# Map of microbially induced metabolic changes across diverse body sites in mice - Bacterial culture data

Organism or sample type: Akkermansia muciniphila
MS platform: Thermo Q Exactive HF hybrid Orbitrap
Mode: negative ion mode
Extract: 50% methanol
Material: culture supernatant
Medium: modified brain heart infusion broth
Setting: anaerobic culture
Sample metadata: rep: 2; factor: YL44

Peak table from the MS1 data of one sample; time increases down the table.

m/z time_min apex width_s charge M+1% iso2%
340.197 8.32 1.1e4 5 - - -
417.197 8.32 1.1e4 12 - - -
543.276 8.33 9.0e4 3 - - -
290.134 8.33 6.5e4 3 - - -
685.316 8.33 6.0e4 3 2 82 -
245.042 8.33 4.8e4 3 - - -
373.171 8.33 4.3e4 6 - - -
360.140 8.33 3.9e4 4 - - -
88.040 8.33 3.8e4 3 - - -
173.092 8.33 2.9e4 5 - - -
188.103 8.33 2.8e4 2 - - -
371.192 8.33 1.9e4 3 - - -
361.171 8.33 1.3e4 4 - - -
101.072 8.33 1.3e4 3 - - -
500.234 8.33 1.2e4 4 - - -
445.192 8.33 1.2e4 8 - - -
213.048 8.34 6.5e4 3 - - -
475.202 8.34 6.5e4 3 - - -
98.939 8.34 5.7e4 4 - - -
202.082 8.34 3.4e4 2 - - -
463.148 8.34 3.1e4 3 - - -
502.213 8.34 2.6e4 3 - - -
489.200 8.34 2.1e4 3 - - -
716.344 8.34 2.0e4 3 - - -
287.085 8.34 1.1e4 2 - - -
501.229 8.34 1.1e4 3 - - -
201.087 8.35 9.2e4 3 - - -
428.213 8.35 4.5e4 4 - - -
604.245 8.35 4.5e4 4 - - -
431.176 8.35 2.8e4 3 - - -
287.135 8.35 2.4e4 3 - - -
413.163 8.35 1.8e4 5 - - -
181.071 8.35 1.8e4 5 - - -
336.130 8.35 1.2e4 4 - - -
444.208 8.35 1.1e4 5 - - -
112.963 8.35 1.1e4 25 - - -
457.192 8.35 1.1e4 5 - - -
272.124 8.35 1.0e4 5 - - -
391.869 8.35 9.3e3 9 - - -
371.265 8.37 4.9e4 6 1 18 -
157.011 8.37 3.1e4 7 - - -
573.250 8.37 1.9e4 3 - - -
304.032 8.38 8.6e4 3 - - -
174.088 8.38 7.3e4 2 - - -
613.263 8.38 3.5e4 4 - - -
503.160 8.38 3.4e4 3 1 21 -
131.082 8.38 3.2e4 2 - - -
628.307 8.38 2.5e4 5 1 40 -
463.265 8.38 9.4e3 3 - - -
131.046 8.39 7.7e4 3 - - -
180.899 8.39 7.5e4 5 - - -
172.867 8.39 7.2e4 5 - - -
102.948 8.39 7.2e4 5 - - -
243.059 8.39 7.0e4 3 - - -
128.877 8.39 6.5e4 5 - - -
187.941 8.39 5.6e4 11 - - -
136.909 8.39 4.3e4 5 - - -
336.857 8.39 3.7e4 5 - - -
232.093 8.39 3.5e4 2 - - -
258.914 8.39 3.3e4 5 - - -
188.932 8.39 3.3e4 5 - - -
362.874 8.39 2.7e4 5 1 22 -
182.896 8.39 2.3e4 5 - - -
335.132 8.39 2.2e4 3 - - -
189.931 8.39 2.0e4 34 - - -
385.255 8.39 1.9e4 3 - - -
144.943 8.39 1.9e4 11 - - -
317.019 8.39 1.7e4 13 - - -
188.103 8.39 1.6e4 3 - - -
187.006 8.39 1.6e4 6 - - -
299.918 8.39 1.5e4 5 - - -
349.865 8.39 1.4e4 5 - - -
138.906 8.39 1.2e4 5 - - -
92.920 8.39 1.2e4 8 - - -
229.936 8.39 1.1e4 10 - - -
191.928 8.39 1.1e4 8 - - -
174.864 8.39 9.6e3 11 - - -
326.902 8.39 9.5e3 14 - - -
284.135 8.40 8.1e4 3 - - -
660.308 8.40 3.2e4 4 1 26 -
566.748 8.40 3.0e4 3 2 49 -
346.054 8.40 2.5e4 4 - - -
288.119 8.40 1.9e4 5 - - -
367.070 8.40 1.0e4 2 - - -
461.187 8.42 4.5e4 4 1 21 -
100.926 8.42 4.3e4 7 - - -
586.282 8.42 3.5e4 4 1 21 -
559.268 8.42 2.3e4 2 - - -
318.129 8.42 2.0e4 5 - - -
273.069 8.42 1.6e4 3 - - -
456.208 8.42 1.5e4 5 - - -
113.007 8.42 1.4e4 12 - - -
389.221 8.42 1.1e4 3 - - -
262.019 8.42 1.0e4 11 - - -
630.305 8.43 2.4e4 2 - - -
171.006 8.43 1.8e4 4 - - -
511.322 8.43 1.5e4 3 - - -
746.352 8.44 9.1e4 3 1 35 -
550.213 8.44 9.0e4 4 1 24 -
366.213 8.44 7.7e4 3 1 16 -
357.249 8.44 6.7e4 5 1 16 -
332.145 8.44 5.4e4 3 - - -
403.181 8.44 4.9e4 3 1 15 -
215.139 8.44 2.2e4 2 - - -
301.129 8.44 2.1e4 2 - - -
276.119 8.44 2.1e4 6 - - -
676.303 8.44 2.0e4 3 - - -
157.967 8.44 1.6e4 14 - - -
358.172 8.44 1.2e4 2 - - -
393.151 8.46 9.3e4 2 - - -
210.087 8.46 5.8e4 3 - - -
203.066 8.46 5.4e4 5 - - -
464.122 8.46 3.9e4 3 - - -
432.184 8.46 3.3e4 2 - - -
503.160 8.46 2.9e4 3 - - -
365.194 8.46 2.2e4 2 - - -
435.234 8.46 2.0e4 3 - - -
100.914 8.46 1.7e4 16 - - -
594.250 8.46 1.6e4 11 1 29 -
115.897 8.46 1.6e4 14 - - -
419.176 8.46 1.2e4 3 - - -
202.082 8.47 9.4e4 2 - - -
246.108 8.47 8.4e4 3 - - -
260.087 8.47 4.0e4 3 - - -
100.926 8.47 3.9e4 5 - - -
722.297 8.47 2.5e4 3 - - -
488.198 8.47 1.8e4 4 - - -
414.270 8.47 1.3e4 4 - - -
306.129 8.47 1.2e4 4 - - -
454.301 8.47 1.1e4 4 - - -
487.214 8.48 5.1e4 3 - - -
320.171 8.48 4.0e4 4 - - -
346.124 8.48 2.6e4 4 - - -
460.203 8.48 2.2e4 3 - - -
385.171 8.48 2.0e4 5 - - -
526.249 8.48 1.4e4 4 - - -
253.129 8.49 8.6e4 2 - - -
338.182 8.49 6.6e4 4 1 17 -
414.198 8.49 4.2e4 3 - - -
547.224 8.49 4.1e4 3 - - -
368.192 8.49 4.0e4 4 - - -
357.224 8.49 1.8e4 3 - - -
357.176 8.49 1.7e4 4 - - -
544.224 8.49 1.4e4 3 - - -
395.203 8.51 9.5e4 3 - - -
373.207 8.51 6.1e4 3 1 19 -
219.061 8.51 5.9e4 3 - - -
324.166 8.51 4.5e4 5 1 14 36
704.327 8.51 4.4e4 2 - - -
311.036 8.51 3.9e4 4 - - -
352.197 8.51 2.7e4 4 - - -
343.208 8.51 2.2e4 5 - - -
119.924 8.51 1.9e4 17 - - -
185.056 8.51 1.8e4 5 - - -
587.266 8.51 1.7e4 3 - - -
262.103 8.51 1.6e4 4 - - -
273.119 8.51 1.4e4 3 - - -
304.114 8.51 1.2e4 7 - - -
543.240 8.51 1.2e4 3 - - -
691.232 8.51 1.2e4 4 - - -
358.106 8.52 8.6e4 3 1 14 -
259.103 8.52 6.9e4 3 - - -
88.040 8.52 5.3e4 5 - - -
329.218 8.52 4.9e4 4 1 12 -
343.233 8.52 3.0e4 3 - - -
132.867 8.52 2.8e4 7 - - -
188.067 8.52 2.3e4 5 - - -
341.145 8.52 1.4e4 3 - - -
200.017 8.52 9.4e3 3 - - -
218.077 8.53 3.8e4 3 - - -
396.187 8.53 3.0e4 4 1 16 -
285.101 8.53 2.2e4 4 - - -
433.156 8.53 1.9e4 3 - - -
292.114 8.53 1.4e4 3 - - -
294.157 8.53 1.2e4 3 - - -
387.234 8.53 1.2e4 4 - - -
332.108 8.53 1.0e4 5 - - -
136.891 8.54 5.0e4 9 - - -
257.124 8.54 4.9e4 5 - - -
559.234 8.54 3.6e4 3 1 25 -
171.910 8.54 2.6e4 4 - - -
346.054 8.54 2.2e4 4 - - -
238.993 8.54 2.0e4 4 - - -
135.894 8.54 1.6e4 7 - - -
453.208 8.54 1.4e4 3 - - -
260.087 8.56 8.1e4 3 - - -
78.959 8.56 2.9e4 3 - - -
290.098 8.56 2.2e4 3 - - -
415.229 8.56 2.2e4 5 - - -
165.019 8.56 2.1e4 4 - - -
543.687 8.56 1.8e4 5 - - -
236.022 8.56 1.2e4 3 - - -
549.276 8.56 1.2e4 4 - - -
430.229 8.56 1.1e4 7 - - -
371.155 8.57 8.2e4 3 - - -
575.229 8.57 7.0e4 3 - - -
359.228 8.57 6.1e4 4 1 18 -
423.161 8.57 4.6e4 3 2 28 -
420.233 8.57 3.6e4 4 1 16 -
253.986 8.57 3.3e4 3 - - -
